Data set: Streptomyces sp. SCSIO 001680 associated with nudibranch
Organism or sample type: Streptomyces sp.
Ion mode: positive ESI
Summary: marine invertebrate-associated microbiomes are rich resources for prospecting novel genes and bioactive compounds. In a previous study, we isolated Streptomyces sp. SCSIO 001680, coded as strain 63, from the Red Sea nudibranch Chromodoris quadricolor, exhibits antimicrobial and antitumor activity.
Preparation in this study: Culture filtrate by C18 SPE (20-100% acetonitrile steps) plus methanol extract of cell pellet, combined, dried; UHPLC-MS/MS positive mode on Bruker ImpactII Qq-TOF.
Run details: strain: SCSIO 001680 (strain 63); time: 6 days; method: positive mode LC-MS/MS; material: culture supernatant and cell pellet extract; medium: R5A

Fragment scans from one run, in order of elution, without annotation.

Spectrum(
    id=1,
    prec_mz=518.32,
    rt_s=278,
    msms=[(518.32,100),(200.13,64),(309.18,52),(100.16,49),(201.17,43),(154.14,34),(102.17,28),(84.17,27),(182.13,25),(189.18,24),(86.19,9),(319.26,7),(70.17,6),(172.16,6),(138.15,5),(129.17,5)]
)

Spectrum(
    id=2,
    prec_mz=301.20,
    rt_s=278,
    msms=[(201.17,100),(102.17,67),(84.17,45),(100.12,26),(219.17,16),(165.16,11),(154.14,8),(168.15,8),(112.11,8),(184.14,7),(283.15,5),(171.16,5),(138.15,5),(301.17,5),(70.17,4)]
)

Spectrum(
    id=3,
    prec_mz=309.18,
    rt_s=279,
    msms=[(309.18,100),(189.18,48),(121.10,38),(144.17,32),(84.17,22),(130.15,17),(172.16,13),(126.17,7),(86.19,6),(145.20,3),(128.19,2),(147.17,2),(292.15,2),(229.13,2),(102.17,2),(109.15,1),(155.14,1),(249.16,1)]
)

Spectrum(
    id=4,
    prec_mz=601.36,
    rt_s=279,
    msms=[(601.36,100),(201.17,80),(84.17,31),(102.17,28),(183.16,18),(100.12,13),(165.16,12),(154.14,11),(283.15,11),(401.25,10),(168.15,7),(138.15,5),(112.11,4),(185.17,2),(301.16,2),(140.13,2),(219.17,2),(122.17,1),(267.16,1),(129.17,1)]
)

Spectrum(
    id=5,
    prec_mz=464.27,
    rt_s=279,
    msms=[(127.10,100),(464.26,68),(420.28,38),(344.23,13),(114.17,12),(186.15,11),(86.19,8),(255.20,5),(70.17,5),(216.16,4),(159.17,4),(161.19,2)]
)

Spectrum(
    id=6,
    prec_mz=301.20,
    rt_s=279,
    msms=[(201.17,100),(102.17,69),(84.17,45),(100.12,22),(219.17,18),(168.15,8),(154.14,7),(184.14,7),(285.15,6),(138.15,6),(112.11,5),(70.17,5),(301.16,4),(132.15,4),(119.19,3)]
)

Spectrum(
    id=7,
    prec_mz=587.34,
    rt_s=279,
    msms=[(587.34,100),(201.17,53),(187.15,42),(84.17,22),(102.17,18),(585.36,17),(154.14,14),(168.15,14),(183.16,13),(70.17,10),(140.13,5),(129.17,5),(267.16,5)]
)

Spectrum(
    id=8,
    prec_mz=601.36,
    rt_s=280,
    msms=[(201.17,100),(601.36,95),(84.17,36),(102.17,34),(183.16,21),(165.16,17),(100.12,14),(283.15,13),(154.14,11),(401.25,11),(168.15,10),(202.17,9),(138.15,7),(112.11,5),(85.18,4),(185.18,4),(140.13,3),(219.17,3),(301.16,2),(267.16,2),(122.17,2)]
)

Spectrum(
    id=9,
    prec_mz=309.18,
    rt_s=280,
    msms=[(309.18,100),(189.18,46),(121.10,35),(144.17,28),(84.17,23),(130.15,15),(172.16,11),(86.19,7),(126.17,7),(102.17,5),(292.15,2),(229.13,2)]
)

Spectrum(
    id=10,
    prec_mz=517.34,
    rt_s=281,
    msms=[(517.34,100),(100.16,42),(201.17,30),(102.17,21),(181.15,20),(84.17,15),(153.16,12),(199.15,11),(82.16,7),(184.14,6),(112.11,4),(129.17,2),(137.17,2)]
)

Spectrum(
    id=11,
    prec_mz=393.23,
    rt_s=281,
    msms=[(273.21,100),(128.17,77),(231.20,28),(86.19,27),(393.23,18),(112.15,13),(271.19,11),(309.20,10),(70.17,9),(357.22,8),(84.17,7),(391.22,6),(120.15,6),(213.20,5),(185.21,3),(201.16,3),(164.16,2)]
)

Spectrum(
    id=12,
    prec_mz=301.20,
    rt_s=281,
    msms=[(201.17,100),(102.17,81),(84.17,51),(100.12,31),(86.19,27),(219.17,27),(159.15,11),(168.15,11),(184.14,9),(202.17,9),(285.15,9),(112.11,7),(193.17,7),(138.15,6),(132.15,4),(70.17,4),(119.19,3),(114.13,2)]
)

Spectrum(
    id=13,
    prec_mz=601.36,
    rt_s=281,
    msms=[(601.36,100),(201.17,99),(84.17,38),(102.17,35),(183.16,20),(100.12,15),(165.16,15),(283.15,14),(401.25,12),(154.14,11),(168.15,11),(202.17,10),(138.15,6),(112.11,5),(219.17,4),(185.17,4),(301.16,3),(140.13,3),(267.16,2),(122.17,2),(385.26,1)]
)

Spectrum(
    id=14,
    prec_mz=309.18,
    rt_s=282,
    msms=[(309.18,100),(189.18,46),(121.10,35),(144.17,29),(84.17,25),(102.17,12),(201.17,11),(172.16,10),(86.19,8),(126.17,6),(219.17,3),(147.17,2),(249.70,2),(114.16,1)]
)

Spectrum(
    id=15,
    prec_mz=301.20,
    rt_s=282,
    msms=[(201.17,100),(102.17,77),(84.17,46),(86.19,29),(100.12,29),(219.17,29),(159.15,13),(168.15,12),(193.17,11),(165.16,9),(184.14,9),(285.15,8),(185.18,8),(112.11,7),(132.15,5),(143.18,5),(138.15,4),(119.19,4),(70.17,3),(122.17,2)]
)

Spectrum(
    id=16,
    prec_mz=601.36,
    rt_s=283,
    msms=[(201.17,100),(601.36,89),(84.17,34),(102.17,34),(183.16,21),(100.12,17),(165.16,15),(168.15,15),(283.15,12),(154.14,11),(401.25,11),(185.18,9),(202.17,9),(86.19,6),(219.17,6),(138.15,6),(112.11,5),(267.16,5),(301.16,4),(140.13,3),(285.17,2),(122.17,1)]
)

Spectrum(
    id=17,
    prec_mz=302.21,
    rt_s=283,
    msms=[(201.17,100),(102.17,93),(219.17,76),(86.19,60),(84.17,56),(100.12,49),(193.17,33),(168.15,29),(185.18,22),(159.15,16),(285.15,12),(267.16,11),(112.11,10),(165.16,10),(154.14,9),(283.15,7),(138.15,7),(119.19,7),(132.15,7),(93.15,6),(143.18,5),(70.17,4)]
)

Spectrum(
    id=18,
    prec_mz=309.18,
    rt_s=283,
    msms=[(309.18,100),(189.18,50),(121.10,39),(84.17,35),(201.17,33),(102.17,32),(144.17,29),(130.15,20),(172.16,13),(86.19,9),(219.17,6),(119.19,3)]
)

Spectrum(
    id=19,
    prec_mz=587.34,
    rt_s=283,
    msms=[(587.34,100),(201.17,54),(187.15,38),(84.17,23),(585.36,18),(102.17,16),(168.15,15),(154.14,10),(183.16,10),(283.15,6),(70.17,6),(140.13,5),(387.24,5),(129.17,4)]
)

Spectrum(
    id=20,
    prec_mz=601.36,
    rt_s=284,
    msms=[(201.17,100),(601.36,85),(84.17,33),(102.17,32),(168.15,21),(183.16,20),(100.12,16),(185.18,16),(165.16,14),(283.15,13),(154.14,11),(219.17,11),(401.25,10),(86.19,10),(202.17,8),(267.16,7),(138.15,6),(385.26,6),(301.16,5),(112.11,5),(140.13,3),(419.26,2)]
)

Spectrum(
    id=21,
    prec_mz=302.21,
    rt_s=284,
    msms=[(201.17,100),(102.17,99),(219.17,90),(86.19,70),(84.17,62),(100.12,56),(193.17,35),(168.15,31),(185.18,25),(159.15,14),(267.16,12),(112.11,11),(202.17,10),(165.16,9),(285.15,8),(154.14,8),(119.19,8),(93.15,7),(283.15,7),(138.15,7),(302.17,5),(143.18,4)]
)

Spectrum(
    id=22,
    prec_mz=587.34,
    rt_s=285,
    msms=[(587.34,100),(201.17,59),(187.15,41),(84.17,24),(585.36,21),(102.17,18),(154.14,15),(168.15,15),(183.16,13),(283.15,9),(70.17,7),(129.17,6),(140.13,6),(387.24,4)]
)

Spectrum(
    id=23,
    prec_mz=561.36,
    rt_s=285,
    msms=[(201.17,100),(561.36,99),(243.17,45),(102.17,27),(144.16,27),(84.17,17),(154.14,9),(319.26,8),(100.12,6),(183.16,5),(86.19,5),(129.17,3)]
)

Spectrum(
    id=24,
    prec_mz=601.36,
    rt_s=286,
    msms=[(201.17,100),(601.36,100),(102.17,37),(84.17,36),(183.16,20),(165.16,16),(100.12,15),(283.15,13),(154.14,12),(401.25,11),(168.15,9),(202.17,9),(138.15,7),(112.11,5),(185.18,4),(219.17,4),(301.16,3),(140.13,3),(267.16,2),(385.26,2),(122.17,1),(70.17,1)]
)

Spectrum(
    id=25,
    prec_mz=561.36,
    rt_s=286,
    msms=[(561.36,100),(201.17,88),(243.17,39),(144.16,26),(102.17,24),(84.17,15),(165.16,7),(319.25,6),(154.14,6),(183.16,5),(138.15,3),(119.19,2),(129.17,1),(70.17,1)]
)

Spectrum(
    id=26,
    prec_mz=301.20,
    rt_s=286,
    msms=[(201.17,100),(102.17,67),(84.17,39),(86.19,34),(100.12,21),(219.17,16),(143.18,11),(171.16,10),(168.15,9),(159.15,8),(184.14,7),(112.11,6),(283.15,6),(193.17,5),(138.15,4),(132.17,4),(70.17,3),(119.19,3)]
)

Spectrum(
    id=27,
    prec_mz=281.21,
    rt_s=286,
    msms=[(201.17,100),(102.17,89),(243.17,48),(84.17,37),(144.16,24),(100.12,18),(120.15,11),(165.16,7),(154.14,6),(137.17,4),(69.17,2),(76.14,2),(183.16,2),(168.15,2)]
)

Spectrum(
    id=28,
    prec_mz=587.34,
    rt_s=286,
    msms=[(587.34,100),(201.17,56),(187.15,40),(84.17,23),(102.17,21),(585.36,21),(168.15,17),(154.14,13),(183.16,13),(88.16,12),(70.17,9),(283.15,7),(267.16,6),(112.11,5),(129.17,4)]
)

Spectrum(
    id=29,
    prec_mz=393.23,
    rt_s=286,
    msms=[(273.21,100),(128.17,43),(114.16,38),(86.19,26),(231.20,20),(393.23,20),(72.18,16),(136.14,7),(216.16,7),(201.17,5),(166.14,4),(100.19,4)]
)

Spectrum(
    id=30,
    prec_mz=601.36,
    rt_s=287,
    msms=[(601.36,100),(201.17,94),(84.17,35),(102.17,34),(183.16,21),(165.15,15),(100.12,14),(283.15,14),(154.14,12),(401.25,11),(202.17,9),(168.15,7),(138.15,6),(112.11,5),(219.17,3),(301.16,2),(140.13,2),(185.17,2),(122.17,1)]
)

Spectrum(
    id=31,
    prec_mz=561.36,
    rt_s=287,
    msms=[(561.36,100),(201.17,94),(243.17,43),(144.16,27),(102.17,26),(84.17,16),(165.15,8),(319.25,7),(100.12,6),(183.16,5),(154.14,5),(138.15,3),(119.19,2),(283.15,2),(401.25,2),(70.17,1)]
)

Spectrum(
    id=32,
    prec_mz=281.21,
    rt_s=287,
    msms=[(201.17,100),(102.17,98),(243.17,49),(84.17,39),(144.16,25),(100.12,21),(120.15,13),(165.15,8),(112.11,7),(138.15,5),(154.14,5),(70.17,3),(183.16,3),(168.15,2),(76.14,2)]
)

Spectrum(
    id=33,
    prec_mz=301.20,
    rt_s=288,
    msms=[(201.17,100),(102.17,77),(84.17,49),(86.19,35),(143.18,16),(171.16,10),(165.15,10),(202.17,9),(184.14,8),(219.17,8),(138.15,7),(112.11,7),(154.14,7),(283.15,6),(132.17,6),(189.17,3),(70.17,3),(120.15,2)]
)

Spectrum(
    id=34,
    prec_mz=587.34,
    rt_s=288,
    msms=[(587.34,100),(201.17,56),(187.15,41),(84.17,22),(585.36,21),(102.17,19),(168.15,17),(183.16,15),(154.14,12),(70.17,8),(283.15,6),(267.16,5),(140.13,5),(387.24,4),(129.17,4)]
)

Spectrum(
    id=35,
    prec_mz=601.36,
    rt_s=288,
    msms=[(601.35,100),(201.17,90),(102.17,33),(84.17,32),(183.16,19),(165.15,14),(100.12,13),(283.15,13),(401.25,11),(154.14,11),(202.17,8),(138.15,6),(168.15,6),(112.11,5),(140.13,3),(301.16,2),(219.17,2),(185.17,2),(122.17,1)]
)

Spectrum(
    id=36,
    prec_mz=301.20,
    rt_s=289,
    msms=[(201.16,100),(102.17,67),(84.17,39),(86.19,29),(100.12,20),(143.18,13),(171.16,11),(202.17,11),(165.15,8),(112.11,7),(283.15,6),(132.17,5),(138.15,5),(189.17,4),(70.17,3),(120.15,2)]
)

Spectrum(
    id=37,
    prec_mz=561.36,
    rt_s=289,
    msms=[(201.17,100),(561.36,96),(243.17,44),(144.16,31),(102.17,24),(84.17,21),(165.15,8),(183.16,6),(129.17,5),(119.19,4)]
)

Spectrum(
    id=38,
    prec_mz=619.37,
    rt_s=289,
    msms=[(201.16,100),(619.36,96),(102.17,25),(301.16,20),(84.17,20),(283.15,17),(219.17,13),(165.15,12),(183.16,10),(100.12,10),(154.14,9),(319.25,7),(401.25,6),(419.26,5),(138.15,4),(112.11,4),(519.35,2),(70.17,2),(129.17,1)]
)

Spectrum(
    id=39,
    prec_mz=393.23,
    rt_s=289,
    msms=[(273.21,100),(128.17,61),(114.16,32),(231.20,25),(86.19,25),(393.23,23),(72.18,9),(309.20,8),(100.19,5),(120.15,5),(216.16,4),(136.14,4),(198.15,2),(156.12,2),(164.16,2)]
)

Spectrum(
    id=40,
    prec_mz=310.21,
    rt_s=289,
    msms=[(201.16,100),(102.17,95),(84.17,51),(219.17,44),(301.16,27),(100.12,25),(283.15,12),(184.14,10),(165.15,9),(112.11,8),(119.19,7),(138.15,7),(168.15,5),(70.17,3)]
)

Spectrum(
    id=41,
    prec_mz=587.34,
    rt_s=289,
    msms=[(587.34,100),(201.17,57),(187.15,46),(84.17,24),(102.17,22),(585.36,20),(168.15,17),(183.16,14),(154.14,13),(283.15,10),(70.17,8),(387.24,6),(140.13,5),(129.17,4)]
)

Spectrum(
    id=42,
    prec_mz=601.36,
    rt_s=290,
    msms=[(601.36,100),(201.17,90),(84.17,34),(102.17,34),(183.16,20),(165.15,15),(100.12,13),(283.15,12),(401.25,11),(154.14,11),(202.17,9),(138.15,6),(168.15,6),(112.11,5),(140.13,2),(219.17,2),(301.16,2),(122.17,1),(237.16,1)]
)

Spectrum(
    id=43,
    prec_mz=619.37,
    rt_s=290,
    msms=[(619.37,100),(201.17,93),(301.16,29),(283.15,25),(102.17,20),(84.17,19),(165.16,11),(184.14,11),(319.25,11),(154.14,9),(219.17,8),(100.12,7),(401.25,5),(168.15,3),(419.26,3),(519.35,3),(138.15,3),(119.19,3),(112.11,2),(140.13,2),(320.26,2)]
)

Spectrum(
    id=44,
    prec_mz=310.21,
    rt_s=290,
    msms=[(102.17,100),(201.17,100),(84.17,56),(301.16,42),(100.12,27),(219.17,24),(283.15,18),(184.14,15),(101.10,12),(202.17,11),(165.15,11),(119.19,10),(154.14,9),(112.11,9),(302.16,7),(138.15,7),(168.15,4),(260.21,4),(142.13,3),(73.13,3),(70.17,2),(128.10,2)]
)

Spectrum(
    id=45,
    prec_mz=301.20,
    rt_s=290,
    msms=[(201.17,100),(102.17,62),(84.17,36),(86.19,28),(100.12,20),(171.16,9),(202.17,9),(283.15,9),(184.14,8),(165.15,8),(301.16,7),(112.11,6),(138.15,5),(132.17,5),(120.15,2),(140.13,2),(219.17,2),(128.14,1)]
)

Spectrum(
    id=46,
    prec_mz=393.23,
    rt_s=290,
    msms=[(273.21,100),(114.16,54),(128.17,28),(86.19,25),(231.21,19),(393.23,19),(72.18,13),(216.16,11),(136.14,6),(174.16,4)]
)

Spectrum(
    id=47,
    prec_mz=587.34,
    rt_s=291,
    msms=[(587.34,100),(201.17,54),(187.15,39),(84.17,25),(585.36,22),(102.17,21),(168.15,17),(183.16,14),(165.15,11),(283.15,7),(387.24,6),(70.17,5),(140.13,5),(267.16,5),(112.11,5)]
)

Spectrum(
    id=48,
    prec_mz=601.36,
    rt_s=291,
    msms=[(601.36,100),(201.17,88),(84.17,35),(102.17,34),(183.16,19),(165.16,15),(100.12,14),(283.15,13),(154.14,12),(401.25,11),(202.17,9),(138.15,6),(168.15,6),(112.11,5),(85.18,4),(140.13,2),(219.17,2),(301.16,2),(122.17,1)]
)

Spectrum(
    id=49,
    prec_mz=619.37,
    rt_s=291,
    msms=[(619.37,100),(201.17,99),(301.16,39),(283.15,32),(102.17,22),(84.17,21),(184.14,14),(319.25,13),(165.16,12),(202.17,11),(100.12,9),(154.14,8),(219.17,6),(401.25,4),(168.15,4),(138.15,4),(519.35,3),(119.19,3),(112.11,3),(419.26,2),(320.26,2),(70.17,1)]
)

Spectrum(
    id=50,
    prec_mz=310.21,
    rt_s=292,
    msms=[(102.17,100),(201.17,97),(84.17,53),(301.16,42),(100.12,29),(283.16,19),(184.14,16),(219.17,15),(112.11,10),(119.19,10),(165.15,9),(154.14,9),(302.16,7),(138.15,7),(260.21,4),(73.13,3),(142.13,3),(128.10,2),(69.17,2)]
)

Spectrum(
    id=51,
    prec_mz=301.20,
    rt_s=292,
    msms=[(201.17,100),(102.17,68),(84.17,47),(86.19,36),(100.12,20),(171.16,10),(165.16,8),(202.17,8),(184.14,7),(154.14,7),(283.15,6),(132.17,6),(112.11,5),(301.16,5),(138.15,5),(70.17,3),(120.15,1),(128.14,1)]
)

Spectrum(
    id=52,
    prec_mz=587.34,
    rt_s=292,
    msms=[(587.34,100),(201.17,61),(187.15,40),(84.17,26),(102.17,25),(585.36,21),(168.15,14),(183.16,13),(154.14,12),(283.15,7),(70.17,7),(387.24,7),(267.16,5),(138.15,5),(129.17,3)]
)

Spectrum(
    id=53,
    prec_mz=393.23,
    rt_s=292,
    msms=[(273.21,100),(114.16,84),(231.21,24),(393.23,21),(72.18,18),(86.19,15),(216.16,11),(128.17,6),(136.14,5),(150.15,5),(120.15,5),(84.17,5),(174.16,4),(227.21,3)]
)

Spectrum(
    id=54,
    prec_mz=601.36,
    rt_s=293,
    msms=[(601.36,100),(201.17,85),(102.17,33),(84.17,32),(183.16,18),(165.16,14),(100.12,13),(283.15,12),(154.14,11),(401.25,11),(202.17,8),(138.15,6),(168.15,5),(112.11,4),(85.18,4),(140.13,2),(219.17,2),(301.16,2),(122.17,1)]
)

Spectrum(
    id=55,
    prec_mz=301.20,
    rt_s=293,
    msms=[(201.17,100),(102.17,61),(84.17,39),(86.19,19),(202.17,8),(165.16,7),(184.14,7),(112.11,5),(283.15,5),(138.15,5),(132.17,4),(301.20,2),(70.17,2),(119.19,2)]
)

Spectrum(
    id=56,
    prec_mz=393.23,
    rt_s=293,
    msms=[(273.21,100),(114.16,81),(231.20,23),(393.23,20),(86.19,18),(72.18,18),(216.16,12),(136.14,8),(309.20,8),(120.15,7),(174.16,3)]
)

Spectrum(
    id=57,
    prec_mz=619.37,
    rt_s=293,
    msms=[(201.17,100),(619.37,92),(301.16,29),(84.17,26),(102.17,25),(283.15,23),(219.17,14),(165.15,14),(184.14,11),(319.25,10),(100.12,10),(323.23,7),(423.23,6),(129.17,6),(70.17,5),(138.15,4),(112.11,3)]
)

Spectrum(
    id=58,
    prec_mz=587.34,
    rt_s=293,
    msms=[(587.34,100),(201.17,51),(187.15,41),(84.17,24),(102.17,22),(585.36,19),(168.15,16),(154.14,14),(183.16,12),(283.15,8),(387.23,7),(70.17,6),(140.13,5),(112.11,4),(129.17,2)]
)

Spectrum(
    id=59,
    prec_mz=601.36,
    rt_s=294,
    msms=[(601.36,100),(201.17,84),(84.17,32),(102.17,31),(183.16,19),(165.15,14),(100.12,13),(283.15,12),(154.14,11),(401.25,11),(202.17,8),(138.15,5),(168.15,5),(112.11,5),(85.18,4),(140.13,3),(301.16,2),(219.17,2),(122.17,1)]
)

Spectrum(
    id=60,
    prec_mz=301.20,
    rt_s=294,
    msms=[(201.17,100),(102.17,64),(84.17,43),(202.17,10),(165.15,9),(154.14,7),(184.14,7),(112.11,6),(138.15,6),(283.15,5),(143.18,4),(119.19,2),(140.13,2),(70.17,2)]
)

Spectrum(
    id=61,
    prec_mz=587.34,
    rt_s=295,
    msms=[(587.34,100),(201.17,58),(187.15,41),(84.17,27),(585.36,24),(102.17,23),(168.15,16),(154.14,13),(88.16,12),(183.16,12),(86.19,10),(283.15,9),(185.17,9),(70.17,7),(387.23,6),(267.16,5),(138.15,5),(129.17,2)]
)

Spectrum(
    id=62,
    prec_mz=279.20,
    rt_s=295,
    msms=[(120.15,100),(196.11,26),(86.19,21),(166.14,4)]
)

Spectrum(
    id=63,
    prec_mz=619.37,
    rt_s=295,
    msms=[(201.16,100),(619.36,92),(84.17,28),(301.16,20),(102.17,19),(219.17,18),(165.16,16),(320.17,13),(183.16,10),(423.23,10),(129.17,10),(100.12,9),(70.17,5)]
)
